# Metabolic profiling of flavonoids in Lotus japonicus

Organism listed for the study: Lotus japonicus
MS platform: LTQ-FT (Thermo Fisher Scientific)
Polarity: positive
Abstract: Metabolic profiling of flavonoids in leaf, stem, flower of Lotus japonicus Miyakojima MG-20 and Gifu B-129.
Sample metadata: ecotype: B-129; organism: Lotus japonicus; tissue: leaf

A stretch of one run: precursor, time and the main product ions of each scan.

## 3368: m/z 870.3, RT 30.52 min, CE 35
| m/z | rel. int. |
|---|---|
| 438.1 | 100 |
| 439.0 | 13 |
| 722.2 | 10 |
| 433.0 | 6 |
| 723.2 | 5 |
| 721.1 | 4 |
| 287.0 | 4 |
| 852.2 | 3 |
| 829.8 | 3 |
| 276.0 | 3 |
| 852.0 | 3 |
| 402.1 | 3 |
| 420.2 | 3 |
| 434.1 | 2 |
| 853.2 | 2 |
| 852.6 | 2 |
| 852.8 | 2 |
| 720.2 | 2 |
| 420.0 | 2 |
| 275.8 | 2 |
| 584.2 | 2 |

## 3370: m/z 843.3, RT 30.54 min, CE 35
| m/z | rel. int. |
|---|---|
| 433.0 | 100 |
| 680.9 | 90 |
| 287.0 | 86 |
| 825.0 | 11 |
| 824.6 | 10 |
| 594.7 | 9 |
| 535.1 | 8 |
| 595.1 | 4 |
| 392.9 | 4 |
| 681.9 | 3 |
| 288.1 | 2 |
| 827.0 | 2 |

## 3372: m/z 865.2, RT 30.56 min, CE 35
| m/z | rel. int. |
|---|---|
| 719.1 | 100 |
| 720.1 | 26 |
| 433.1 | 26 |
| 821.1 | 12 |
| 721.0 | 8 |
| 434.0 | 6 |
| 675.0 | 5 |
| 821.9 | 4 |
| 822.2 | 3 |
| 676.0 | 3 |
| 431.0 | 2 |

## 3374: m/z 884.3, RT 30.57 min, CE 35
| m/z | rel. int. |
|---|---|
| 452.0 | 100 |
| 453.0 | 13 |
| 290.0 | 6 |
| 272.0 | 6 |
| 794.9 | 4 |
| 871.3 | 4 |
| 785.8 | 4 |
| 737.8 | 4 |
| 287.0 | 3 |
| 530.6 | 3 |
| 738.0 | 3 |
| 795.3 | 3 |
| 738.3 | 3 |
| 530.2 | 3 |
| 869.6 | 2 |
| 433.0 | 2 |
| 434.1 | 2 |
| 795.9 | 2 |
| 786.2 | 2 |
| 837.9 | 2 |
| 432.7 | 2 |
| 860.4 | 2 |

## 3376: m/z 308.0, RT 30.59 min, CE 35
| m/z | rel. int. |
|---|---|
| 243.9 | 100 |
| 279.9 | 93 |
| 265.8 | 69 |
| 201.9 | 41 |
| 245.0 | 33 |
| 280.9 | 14 |
| 174.9 | 13 |
| 208.0 | 12 |
| 209.0 | 10 |
| 266.8 | 8 |
| 179.9 | 6 |
| 245.9 | 5 |
| 147.0 | 5 |
| 202.9 | 3 |
| 237.7 | 3 |
| 237.9 | 3 |
| 215.8 | 3 |
| 222.8 | 2 |

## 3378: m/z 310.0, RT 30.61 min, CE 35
| m/z | rel. int. |
|---|---|
| 281.9 | 100 |
| 246.0 | 59 |
| 267.9 | 55 |
| 244.0 | 23 |
| 246.9 | 20 |
| 245.0 | 19 |
| 203.9 | 18 |
| 280.9 | 12 |
| 201.9 | 11 |
| 176.8 | 11 |
| 268.9 | 10 |
| 209.0 | 9 |
| 282.9 | 9 |
| 174.9 | 8 |
| 267.0 | 7 |
| 208.0 | 7 |
| 266.8 | 7 |
| 210.1 | 6 |
| 279.0 | 6 |
| 282.7 | 5 |
| 203.0 | 5 |
| 240.0 | 5 |
| 180.0 | 4 |
| 210.8 | 4 |
| 279.3 | 4 |
| 211.0 | 3 |
| 204.9 | 3 |
| 217.9 | 3 |
| 218.0 | 2 |
| 224.9 | 2 |
| 265.9 | 2 |
| 239.6 | 2 |
| 237.1 | 2 |
| 269.8 | 2 |
| 215.9 | 2 |

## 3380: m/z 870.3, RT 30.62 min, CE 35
| m/z | rel. int. |
|---|---|
| 438.1 | 100 |
| 439.0 | 16 |
| 853.2 | 6 |
| 852.2 | 5 |
| 852.7 | 5 |
| 432.7 | 4 |
| 433.2 | 4 |
| 420.1 | 4 |
| 830.4 | 4 |
| 433.0 | 4 |
| 854.0 | 3 |
| 419.9 | 3 |
| 584.3 | 2 |
| 805.4 | 2 |
| 402.1 | 2 |
| 286.8 | 2 |

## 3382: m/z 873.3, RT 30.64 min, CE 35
| m/z | rel. int. |
|---|---|
| 432.9 | 100 |
| 287.0 | 95 |
| 439.0 | 22 |
| 438.1 | 19 |
| 440.1 | 4 |
| 853.3 | 3 |
| 854.2 | 3 |
| 433.9 | 2 |
| 853.0 | 2 |

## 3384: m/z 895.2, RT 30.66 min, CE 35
| m/z | rel. int. |
|---|---|
| 749.1 | 100 |
| 750.1 | 34 |
| 463.1 | 30 |
| 751.1 | 9 |
| 464.1 | 7 |
| 747.2 | 4 |

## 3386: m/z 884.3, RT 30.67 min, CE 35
| m/z | rel. int. |
|---|---|
| 452.1 | 100 |
| 453.1 | 13 |
| 738.1 | 11 |
| 290.0 | 8 |
| 795.4 | 5 |
| 272.0 | 5 |
| 287.0 | 4 |
| 794.8 | 4 |
| 434.1 | 4 |
| 739.0 | 4 |
| 871.2 | 4 |
| 433.0 | 4 |
| 841.1 | 3 |
| 530.2 | 3 |
| 791.7 | 3 |
| 785.7 | 3 |
| 530.7 | 3 |
| 841.0 | 3 |
| 821.4 | 2 |
| 806.2 | 2 |
| 797.0 | 2 |
| 843.4 | 2 |
| 831.0 | 2 |
| 772.4 | 2 |
| 842.3 | 2 |
| 836.6 | 2 |
| 594.7 | 2 |

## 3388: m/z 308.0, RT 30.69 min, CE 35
| m/z | rel. int. |
|---|---|
| 243.9 | 100 |
| 279.9 | 89 |
| 265.8 | 69 |
| 201.9 | 33 |
| 245.0 | 27 |
| 209.0 | 16 |
| 174.9 | 11 |
| 280.9 | 11 |
| 266.7 | 7 |
| 208.0 | 7 |
| 237.9 | 6 |
| 267.0 | 5 |
| 202.9 | 4 |
| 222.9 | 3 |
| 180.0 | 3 |
| 216.0 | 3 |
| 282.0 | 2 |

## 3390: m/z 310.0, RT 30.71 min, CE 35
| m/z | rel. int. |
|---|---|
| 282.0 | 100 |
| 246.0 | 65 |
| 267.8 | 59 |
| 244.0 | 34 |
| 203.9 | 21 |
| 245.0 | 17 |
| 246.9 | 13 |
| 281.0 | 13 |
| 201.9 | 12 |
| 282.9 | 10 |
| 266.9 | 9 |
| 282.7 | 9 |
| 209.0 | 8 |
| 176.9 | 7 |
| 210.0 | 6 |
| 268.9 | 6 |
| 202.9 | 5 |
| 174.8 | 5 |
| 225.0 | 4 |
| 204.8 | 4 |
| 210.9 | 3 |
| 207.9 | 3 |
| 265.8 | 3 |
| 208.2 | 3 |
| 240.0 | 3 |
| 179.9 | 3 |
| 289.7 | 2 |
| 268.4 | 2 |
| 175.8 | 2 |

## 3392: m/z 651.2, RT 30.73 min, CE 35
| m/z | rel. int. |
|---|---|
| 383.0 | 100 |
| 209.0 | 99 |
| 227.0 | 80 |
| 455.9 | 67 |
| 633.0 | 38 |
| 435.1 | 33 |
| 456.5 | 32 |
| 632.6 | 31 |
| 577.1 | 31 |
| 578.1 | 31 |
| 383.5 | 30 |
| 424.9 | 29 |
| 191.0 | 27 |
| 627.7 | 26 |
| 190.8 | 25 |
| 632.1 | 23 |
| 406.8 | 23 |
| 474.7 | 19 |
| 457.0 | 18 |
| 576.1 | 18 |
| 474.6 | 17 |
| 474.9 | 16 |
| 634.2 | 15 |
| 576.6 | 15 |
| 604.8 | 15 |
| 438.9 | 15 |
| 578.7 | 14 |
| 576.8 | 14 |
| 638.6 | 14 |
| 457.7 | 14 |
| 519.1 | 13 |
| 621.9 | 13 |
| 388.9 | 13 |
| 605.1 | 13 |
| 627.1 | 13 |
| 489.2 | 12 |

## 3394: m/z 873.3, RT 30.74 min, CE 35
| m/z | rel. int. |
|---|---|
| 287.0 | 100 |
| 433.0 | 83 |
| 594.8 | 3 |

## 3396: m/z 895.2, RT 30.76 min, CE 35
| m/z | rel. int. |
|---|---|
| 749.1 | 100 |
| 750.1 | 37 |
| 463.1 | 31 |
| 751.1 | 9 |
| 464.1 | 6 |

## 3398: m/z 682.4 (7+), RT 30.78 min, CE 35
| m/z | rel. int. |
|---|---|
| 774.4 | 100 |
| 743.4 | 29 |
| 774.8 | 28 |
| 636.2 | 24 |
| 636.5 | 22 |
| 762.5 | 21 |
| 672.3 | 20 |
| 775.1 | 20 |
| 554.3 | 19 |
| 815.3 | 16 |
| 812.2 | 16 |
| 771.4 | 16 |
| 852.1 | 14 |
| 774.0 | 14 |
| 750.5 | 13 |
| 706.8 | 13 |
| 750.4 | 12 |
| 729.3 | 12 |
| 776.2 | 12 |
| 771.7 | 12 |
| 657.8 | 12 |
| 742.9 | 12 |
| 739.1 | 12 |
| 783.3 | 11 |
| 631.9 | 11 |
| 716.1 | 11 |
| 696.0 | 11 |
| 894.6 | 11 |
| 631.8 | 11 |
| 648.7 | 11 |
| 771.1 | 11 |
| 779.0 | 11 |
| 762.9 | 10 |
| 809.1 | 10 |
| 936.8 | 10 |
| 754.8 | 10 |

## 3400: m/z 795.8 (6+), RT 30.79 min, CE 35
| m/z | rel. int. |
|---|---|
| 929.3 | 100 |
| 929.0 | 80 |
| 905.5 | 51 |
| 914.6 | 43 |
| 775.2 | 42 |
| 968.5 | 40 |
| 928.5 | 40 |
| 898.5 | 38 |
| 684.6 | 36 |
| 928.7 | 35 |
| 743.2 | 33 |
| 929.9 | 32 |
| 774.6 | 30 |
| 1014.3 | 30 |
| 890.1 | 29 |
| 943.2 | 28 |
| 882.4 | 27 |
| 944.5 | 26 |
| 972.6 | 26 |
| 911.1 | 26 |
| 930.3 | 26 |
| 882.9 | 26 |
| 914.8 | 25 |
| 738.7 | 25 |
| 774.8 | 25 |
| 900.5 | 24 |
| 751.8 | 23 |
| 754.7 | 23 |
| 772.6 | 23 |
| 597.8 | 22 |
| 901.8 | 22 |
| 894.6 | 21 |
| 852.1 | 21 |
| 915.0 | 21 |
| 969.0 | 19 |
| 973.1 | 19 |

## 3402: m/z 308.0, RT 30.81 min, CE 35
| m/z | rel. int. |
|---|---|
| 279.9 | 100 |
| 244.0 | 94 |
| 265.8 | 69 |
| 201.9 | 32 |
| 245.0 | 26 |
| 209.0 | 12 |
| 281.0 | 10 |
| 174.9 | 9 |
| 266.8 | 7 |
| 208.0 | 7 |
| 180.0 | 4 |
| 216.0 | 4 |
| 245.9 | 3 |
| 237.9 | 3 |
| 222.8 | 3 |
| 210.0 | 3 |
| 202.9 | 2 |

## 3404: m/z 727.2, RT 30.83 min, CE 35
| m/z | rel. int. |
|---|---|
| 432.9 | 100 |
| 287.0 | 49 |
| 594.8 | 27 |
| 449.0 | 12 |
| 581.0 | 6 |
| 706.8 | 2 |

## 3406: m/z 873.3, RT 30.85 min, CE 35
| m/z | rel. int. |
|---|---|
| 287.0 | 100 |
| 433.0 | 99 |
| 594.9 | 2 |

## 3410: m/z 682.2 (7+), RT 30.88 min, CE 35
| m/z | rel. int. |
|---|---|
| 774.4 | 100 |
| 774.1 | 83 |
| 743.3 | 68 |
| 774.8 | 56 |
| 636.2 | 55 |
| 762.5 | 47 |
| 762.7 | 41 |
| 636.6 | 33 |
| 762.9 | 28 |
| 702.8 | 26 |
| 801.3 | 22 |
| 771.8 | 20 |
| 771.3 | 20 |
| 812.3 | 20 |
| 852.3 | 20 |
| 554.9 | 18 |
| 772.1 | 18 |
| 937.0 | 17 |
| 672.3 | 17 |
| 554.3 | 17 |
| 597.8 | 16 |
| 829.2 | 16 |
| 697.2 | 16 |
| 450.3 | 16 |
| 747.7 | 16 |
| 449.8 | 16 |
| 751.1 | 15 |
| 662.9 | 15 |
| 621.7 | 15 |
| 737.5 | 15 |
| 764.3 | 14 |
| 783.9 | 14 |
| 767.3 | 14 |
| 778.8 | 14 |
| 759.3 | 14 |
| 750.5 | 14 |

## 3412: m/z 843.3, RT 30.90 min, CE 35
| m/z | rel. int. |
|---|---|
| 433.0 | 100 |
| 287.0 | 90 |
| 696.9 | 4 |
| 823.8 | 2 |
| 825.0 | 2 |
| 594.7 | 2 |
| 832.6 | 2 |

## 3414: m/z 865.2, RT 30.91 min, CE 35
| m/z | rel. int. |
|---|---|
| 719.1 | 100 |
| 433.1 | 32 |
| 720.1 | 31 |
| 721.1 | 8 |
| 434.1 | 6 |

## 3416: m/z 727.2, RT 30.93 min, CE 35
| m/z | rel. int. |
|---|---|
| 433.0 | 100 |
| 287.1 | 48 |
| 594.9 | 26 |
| 449.0 | 7 |
| 580.9 | 4 |

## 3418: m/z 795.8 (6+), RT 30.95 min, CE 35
| m/z | rel. int. |
|---|---|
| 929.0 | 100 |
| 929.5 | 82 |
| 914.9 | 45 |
| 852.1 | 33 |
| 900.5 | 32 |
| 914.6 | 28 |
| 936.9 | 27 |
| 898.3 | 26 |
| 774.4 | 26 |
| 905.4 | 26 |
| 972.4 | 25 |
| 905.5 | 25 |
| 911.2 | 23 |
| 1008.0 | 23 |
| 1015.3 | 23 |
| 898.6 | 22 |
| 894.3 | 22 |
| 743.4 | 22 |
| 943.3 | 21 |
| 905.8 | 21 |
| 911.5 | 21 |
| 738.6 | 21 |
| 968.6 | 20 |
| 990.8 | 19 |
| 964.2 | 18 |
| 925.5 | 18 |
| 1038.3 | 18 |
| 936.4 | 18 |
| 1043.9 | 17 |
| 597.7 | 17 |
| 894.9 | 16 |
| 621.8 | 16 |
| 774.0 | 16 |
| 972.9 | 16 |
| 968.2 | 15 |
| 852.8 | 15 |

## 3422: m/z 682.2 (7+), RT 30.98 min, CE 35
| m/z | rel. int. |
|---|---|
| 774.2 | 100 |
| 774.7 | 65 |
| 636.1 | 62 |
| 762.6 | 44 |
| 636.4 | 41 |
| 900.3 | 40 |
| 743.1 | 33 |
| 742.9 | 32 |
| 743.4 | 31 |
| 851.9 | 30 |
| 744.0 | 27 |
| 775.3 | 26 |
| 852.2 | 26 |
| 672.2 | 25 |
| 852.6 | 24 |
| 936.4 | 24 |
| 636.9 | 24 |
| 762.3 | 24 |
| 706.3 | 23 |
| 739.0 | 22 |
| 779.0 | 22 |
| 771.1 | 22 |
| 756.5 | 21 |
| 936.2 | 21 |
| 737.4 | 21 |
| 749.3 | 21 |
| 583.4 | 19 |
| 772.0 | 19 |
| 554.3 | 19 |
| 750.5 | 18 |
| 801.9 | 18 |
| 812.4 | 18 |
| 937.4 | 18 |
| 887.8 | 17 |
| 649.1 | 17 |
| 936.8 | 17 |

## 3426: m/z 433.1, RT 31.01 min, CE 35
| m/z | rel. int. |
|---|---|
| 287.0 | 100 |
| 288.0 | 14 |

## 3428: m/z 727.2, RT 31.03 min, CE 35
| m/z | rel. int. |
|---|---|
| 433.0 | 100 |
| 287.0 | 41 |
| 594.8 | 31 |
| 449.0 | 3 |

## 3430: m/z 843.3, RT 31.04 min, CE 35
| m/z | rel. int. |
|---|---|
| 287.0 | 100 |
| 432.9 | 94 |
| 594.9 | 3 |
| 739.8 | 2 |

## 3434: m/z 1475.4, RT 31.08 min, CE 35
| m/z | rel. int. |
|---|---|
| 749.0 | 100 |
| 603.1 | 12 |
| 750.1 | 6 |

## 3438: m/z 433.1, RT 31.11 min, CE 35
| m/z | rel. int. |
|---|---|
| 287.0 | 100 |
| 288.0 | 13 |

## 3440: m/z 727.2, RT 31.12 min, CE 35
| m/z | rel. int. |
|---|---|
| 433.0 | 100 |
| 287.1 | 43 |
| 594.8 | 33 |
| 581.0 | 2 |

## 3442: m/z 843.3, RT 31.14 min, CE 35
| m/z | rel. int. |
|---|---|
| 287.0 | 100 |
| 432.9 | 96 |
| 594.8 | 4 |

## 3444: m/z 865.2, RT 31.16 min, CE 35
| m/z | rel. int. |
|---|---|
| 719.1 | 100 |
| 720.1 | 34 |
| 433.1 | 31 |
| 721.1 | 9 |
| 434.1 | 5 |

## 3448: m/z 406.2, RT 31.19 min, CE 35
| m/z | rel. int. |
|---|---|
| 388.7 | 100 |
| 227.0 | 38 |
| 213.0 | 4 |
| 326.1 | 4 |
| 189.1 | 3 |
| 190.0 | 3 |
| 387.3 | 2 |

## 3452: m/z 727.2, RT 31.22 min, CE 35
| m/z | rel. int. |
|---|---|
| 433.0 | 100 |
| 287.0 | 39 |
| 594.8 | 36 |

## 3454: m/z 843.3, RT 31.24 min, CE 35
| m/z | rel. int. |
|---|---|
| 432.9 | 100 |
| 287.0 | 99 |
| 832.7 | 4 |
| 822.9 | 4 |
| 833.2 | 3 |
| 595.0 | 3 |
| 697.0 | 3 |
| 825.1 | 2 |
| 711.0 | 2 |
| 818.5 | 2 |
| 713.1 | 2 |
| 594.8 | 2 |
| 819.3 | 2 |
| 824.2 | 2 |
| 805.0 | 2 |

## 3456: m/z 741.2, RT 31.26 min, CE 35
| m/z | rel. int. |
|---|---|
| 594.9 | 100 |
| 287.0 | 24 |
| 433.0 | 16 |
| 449.0 | 14 |
| 595.9 | 7 |

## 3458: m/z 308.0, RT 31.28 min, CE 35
| m/z | rel. int. |
|---|---|
| 243.9 | 100 |
| 279.9 | 87 |
| 265.9 | 66 |
| 201.9 | 26 |
| 244.9 | 23 |
| 174.9 | 14 |
| 209.0 | 12 |
| 280.9 | 11 |
| 266.8 | 10 |
| 208.0 | 9 |
| 180.0 | 6 |
| 281.9 | 5 |
| 202.8 | 4 |
| 246.0 | 4 |
| 237.8 | 3 |
| 222.8 | 2 |
| 216.0 | 2 |
| 289.1 | 2 |

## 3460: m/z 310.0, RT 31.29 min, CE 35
| m/z | rel. int. |
|---|---|
| 281.9 | 100 |
| 267.8 | 72 |
| 246.0 | 65 |
| 243.9 | 41 |
| 203.9 | 22 |
| 245.0 | 20 |
| 246.9 | 18 |
| 201.9 | 16 |
| 283.0 | 14 |
| 209.0 | 13 |
| 176.9 | 10 |
| 266.8 | 10 |
| 268.8 | 10 |
| 281.0 | 9 |
| 269.0 | 7 |
| 210.0 | 7 |
| 202.9 | 7 |
| 174.9 | 6 |
| 239.9 | 5 |
| 208.0 | 5 |
| 211.1 | 4 |
| 224.9 | 4 |
| 268.6 | 3 |
| 265.9 | 3 |
| 179.9 | 3 |
| 283.9 | 3 |
| 205.1 | 3 |
| 210.8 | 3 |
| 248.0 | 3 |
| 224.7 | 3 |
| 175.9 | 3 |
| 181.8 | 2 |
| 112.0 | 2 |
| 298.3 | 2 |
| 288.7 | 2 |
| 177.7 | 2 |
